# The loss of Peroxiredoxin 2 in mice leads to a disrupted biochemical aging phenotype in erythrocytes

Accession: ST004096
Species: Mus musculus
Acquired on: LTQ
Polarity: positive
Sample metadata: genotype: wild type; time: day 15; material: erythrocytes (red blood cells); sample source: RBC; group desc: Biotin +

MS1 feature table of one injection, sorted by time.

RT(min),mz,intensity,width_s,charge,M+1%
3.18,275.3,1.7e4,3,-,-
3.18,420.2,1.3e4,6,-,-
3.18,332.6,1.1e4,2,-,-
3.18,633.9,1.1e4,3,1,44
3.18,317.1,1.0e4,3,-,-
3.19,138.2,3.4e4,4,-,-
3.19,248.2,2.2e4,3,-,-
3.19,269.2,1.7e4,2,-,-
3.19,353.3,1.3e4,2,-,-
3.20,226.4,1.9e4,2,-,-
3.20,346.2,1.4e4,3,-,-
3.20,558.2,1.2e4,2,-,-
3.20,489.2,1.0e4,2,-,-
3.20,188.1,3.1e4,7,-,-
3.20,407.8,1.3e4,5,-,-
3.20,392.2,1.0e4,3,-,-
3.21,410.3,2.8e4,20,-,-
3.21,304.0,1.2e4,16,-,-
3.21,408.4,1.2e4,9,-,-
3.21,427.1,1.0e4,2,-,-
3.22,172.3,5.9e4,8,-,-
3.22,189.1,2.9e4,15,-,-
3.22,320.1,1.4e4,2,-,-
3.22,409.3,1.7e4,5,-,-
3.22,460.2,1.5e4,2,1,35
3.22,525.4,1.1e4,3,-,-
3.23,520.3,4.9e4,2,-,-
3.24,534.3,5.4e4,2,1,30
3.24,226.1,2.7e4,3,-,-
3.24,338.3,1.0e4,5,-,-
3.24,539.3,1.0e4,2,1,37
3.25,125.2,1.2e4,22,-,-
3.25,369.3,1.2e4,7,-,-
3.25,118.2,1.9e4,36,-,-
3.26,361.2,6.3e4,2,1,24
3.26,412.6,1.7e4,2,-,-
3.27,517.3,1.6e4,3,-,-
3.27,349.1,1.2e4,3,1,30
3.27,222.0,1.9e4,5,-,-
3.27,296.1,1.2e4,3,-,-
3.28,408.8,1.8e4,10,-,-
3.29,121.2,3.0e4,13,-,-
3.29,413.2,1.1e4,4,-,-
3.31,315.2,1.7e4,3,-,-
3.31,316.1,1.3e4,2,-,-
3.32,560.1,1.3e4,3,-,-
3.32,393.4,1.4e4,6,-,-
3.33,564.3,4.5e4,2,1,32
3.33,608.0,1.2e4,2,1,30
3.34,578.3,4.0e4,2,1,27
3.34,119.1,2.2e4,22,-,-
3.35,409.4,1.8e4,5,-,-
3.35,321.2,1.0e4,3,-,-
3.37,208.1,3.0e4,16,-,-
3.37,412.6,1.5e4,6,-,-
3.37,221.1,1.3e4,23,-,-
3.39,174.2,4.8e4,47,-,-
3.39,410.6,2.6e4,5,-,-
3.39,278.3,2.1e4,18,-,-
3.39,805.0,1.0e4,4,1,62
3.40,211.0,3.9e4,3,-,-
3.40,408.9,2.0e4,5,-,-
3.40,233.3,2.4e4,9,-,-
3.40,238.1,1.0e4,18,-,-
3.41,175.0,4.3e4,35,-,-
3.41,193.1,2.3e4,22,-,-
3.41,278.1,1.6e4,6,-,-
3.41,286.1,1.3e4,11,-,-
3.41,322.2,1.1e4,7,-,-
3.42,192.1,4.0e4,3,-,-
3.42,233.1,1.7e4,4,-,-
3.42,340.4,1.2e4,5,-,-
3.42,126.2,1.2e4,15,-,-
3.42,277.1,1.1e4,7,-,-
3.42,608.3,4.2e4,2,1,33
3.42,312.3,1.1e4,7,-,-
3.43,146.2,2.7e4,6,-,-
3.43,622.4,2.2e4,2,1,29
3.44,411.9,4.0e4,9,-,-
3.44,378.0,3.5e4,2,1,36
3.44,383.3,2.3e4,2,1,38
3.44,361.2,1.2e4,3,-,-
3.44,377.2,1.2e4,2,-,-
3.45,195.0,8.8e4,20,-,-
3.45,408.4,1.4e4,6,-,-
3.45,413.3,1.3e4,2,-,-
3.45,253.1,1.3e4,11,-,-
3.46,176.1,3.7e4,8,-,-
3.46,159.1,3.1e4,14,-,-
3.47,413.0,1.3e4,3,-,-
3.48,129.1,4.5e4,35,-,-
3.48,158.2,2.4e4,22,-,-
3.48,128.2,2.1e4,4,-,-
3.49,309.2,1.2e4,3,-,-
3.50,409.2,1.8e4,8,-,-
3.50,336.9,1.5e4,6,-,-
3.50,464.0,3.9e4,2,1,30
3.50,329.9,2.9e4,8,-,-
3.50,453.4,1.5e4,2,-,-
3.50,441.2,1.3e4,3,1,24
